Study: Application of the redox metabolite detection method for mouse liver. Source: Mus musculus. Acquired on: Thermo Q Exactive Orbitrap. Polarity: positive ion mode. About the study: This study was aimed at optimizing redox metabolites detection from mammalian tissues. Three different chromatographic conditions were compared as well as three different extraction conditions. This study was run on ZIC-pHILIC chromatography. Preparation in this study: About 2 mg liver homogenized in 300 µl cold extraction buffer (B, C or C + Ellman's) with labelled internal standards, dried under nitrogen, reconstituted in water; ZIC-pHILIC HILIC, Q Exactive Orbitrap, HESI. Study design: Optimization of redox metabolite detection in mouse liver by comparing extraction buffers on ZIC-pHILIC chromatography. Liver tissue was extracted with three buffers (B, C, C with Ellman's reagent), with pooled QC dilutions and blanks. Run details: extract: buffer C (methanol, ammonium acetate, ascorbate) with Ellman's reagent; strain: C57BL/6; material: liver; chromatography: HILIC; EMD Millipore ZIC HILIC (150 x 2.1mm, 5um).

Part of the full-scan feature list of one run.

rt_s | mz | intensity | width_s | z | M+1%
136 | 300.289 | 3.7e5 | 18 | - | -
136 | 238.199 | 2.6e5 | 16 | - | -
138 | 224.083 | 1.3e8 | 12 | 1 | 13
138 | 207.057 | 2.1e7 | 13 | 1 | 12
138 | 179.062 | 4.7e6 | 15 | 1 | 17
138 | 533.326 | 2.4e6 | 10 | 1 | 28
138 | 222.068 | 1.4e6 | 13 | 1 | 12
138 | 516.299 | 9.5e5 | 12 | 1 | 27
138 | 206.073 | 7.6e5 | 13 | 1 | 15
138 | 226.076 | 6.4e5 | 12 | - | -
138 | 498.288 | 4.7e5 | 12 | 1 | 49
138 | 166.042 | 4.1e5 | 18 | - | -
138 | 189.047 | 3.8e5 | 13 | - | -
138 | 226.069 | 3.2e5 | 12 | - | -
139 | 400.115 | 2.4e6 | 9 | 1 | 21
139 | 114.091 | 8.6e5 | 72 | - | -
139 | 480.278 | 7.8e5 | 13 | 1 | 24
139 | 343.295 | 7.7e5 | 12 | - | -
139 | 225.081 | 5.4e5 | 9 | - | -
139 | 785.648 | 3.2e5 | 12 | - | -
139 | 226.071 | 2.8e5 | 9 | - | -
139 | 388.254 | 2.8e5 | 9 | - | -
142 | 253.100 | 1.2e6 | 9 | 1 | 12
142 | 251.094 | 6.5e5 | 12 | - | -
142 | 344.228 | 3.6e5 | 7 | - | -
144 | 251.085 | 3.9e5 | 10 | - | -
144 | 814.686 | 2.8e5 | 60 | - | -
145 | 787.664 | 3.8e5 | 52 | - | -
145 | 230.138 | 2.8e5 | 6 | - | -
145 | 315.264 | 2.8e5 | 7 | - | -
147 | 416.110 | 4.2e6 | 6 | 1 | 22
147 | 430.126 | 1.2e6 | 6 | 1 | 18
147 | 619.163 | 8.3e5 | 13 | 1 | 38
147 | 235.099 | 8.2e5 | 9 | 1 | 14
147 | 192.159 | 6.5e5 | 9 | - | -
147 | 223.052 | 6.2e5 | 19 | - | -
147 | 314.232 | 5.1e5 | 6 | - | -
147 | 461.168 | 3.8e5 | 4 | - | -
147 | 181.079 | 3.5e5 | 9 | - | -
147 | 231.170 | 2.6e5 | 7 | - | -
